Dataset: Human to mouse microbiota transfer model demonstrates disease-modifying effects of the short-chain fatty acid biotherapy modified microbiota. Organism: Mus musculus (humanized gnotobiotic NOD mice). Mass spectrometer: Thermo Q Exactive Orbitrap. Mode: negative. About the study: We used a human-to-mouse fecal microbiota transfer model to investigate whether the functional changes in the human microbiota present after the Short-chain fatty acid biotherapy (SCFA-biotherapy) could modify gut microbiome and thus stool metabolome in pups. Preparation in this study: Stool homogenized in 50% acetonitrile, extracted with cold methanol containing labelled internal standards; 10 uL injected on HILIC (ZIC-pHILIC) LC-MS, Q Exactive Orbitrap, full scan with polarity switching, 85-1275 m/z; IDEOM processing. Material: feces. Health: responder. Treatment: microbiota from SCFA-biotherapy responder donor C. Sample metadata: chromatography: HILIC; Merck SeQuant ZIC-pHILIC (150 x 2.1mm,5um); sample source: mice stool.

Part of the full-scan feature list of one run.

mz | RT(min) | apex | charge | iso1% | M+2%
171.0298 | 8.55 | 8.8e6 | 1 | 9 | -
373.1767 | 8.60 | 3.4e6 | 1 | 23 | -
237.0600 | 8.60 | 3.3e6 | 1 | 12 | -
231.0508 | 8.61 | 1.2e7 | 1 | 9 | -
111.0199 | 8.61 | 7.3e6 | 1 | 5 | -
188.0352 | 8.64 | 3.1e7 | 1 | 13 | 1
199.0611 | 8.64 | 1.1e7 | 1 | 10 | -
144.0452 | 8.64 | 8.4e6 | - | - | -
143.0461 | 8.67 | 2.4e7 | - | - | -
218.1032 | 8.69 | 1.3e7 | 1 | 10 | -
164.9861 | 8.71 | 1.7e7 | 1 | 5 | 5
234.0440 | 8.71 | 1.3e7 | 1 | 9 | 3
156.0777 | 8.71 | 3.2e6 | - | - | -
270.1097 | 8.75 | 4.9e6 | 1 | 13 | -
177.0226 | 8.81 | 7.0e6 | 1 | 8 | 6
153.0192 | 8.86 | 2.3e7 | 1 | 8 | -
181.0505 | 8.87 | 7.7e6 | 1 | 10 | -
220.1011 | 8.87 | 7.0e6 | 1 | 12 | 6
168.0665 | 8.87 | 5.8e6 | 1 | 9 | -
212.0563 | 8.89 | 3.7e6 | 1 | 9 | -
157.0141 | 8.89 | 3.1e6 | - | - | -
113.0243 | 8.90 | 3.2e6 | - | - | -
161.0454 | 8.92 | 3.0e7 | - | - | -
183.0661 | 8.96 | 4.5e6 | 1 | 11 | -
225.0073 | 9.01 | 2.5e7 | - | - | -
147.0662 | 9.01 | 4.6e6 | 1 | 8 | -
228.0334 | 9.07 | 8.0e6 | 1 | 17 | 5
124.0402 | 9.07 | 4.2e6 | - | - | -
165.0667 | 9.30 | 4.4e6 | 1 | 10 | -
182.0458 | 9.30 | 3.4e6 | - | - | -
190.0178 | 9.31 | 3.8e6 | - | - | -
251.0783 | 9.34 | 7.8e7 | 1 | 11 | 2
597.1454 | 9.34 | 6.0e6 | 1 | 29 | 8
166.0177 | 9.36 | 2.6e7 | 1 | 4 | 5
199.0610 | 9.36 | 3.2e6 | - | - | -
335.0606 | 9.37 | 3.2e6 | 1 | 12 | -
431.1194 | 9.39 | 6.9e6 | 1 | 19 | 5
243.1236 | 9.40 | 5.8e6 | - | - | -
110.9756 | 9.40 | 3.4e6 | - | - | -
276.0735 | 9.43 | 3.1e6 | 1 | 13 | -
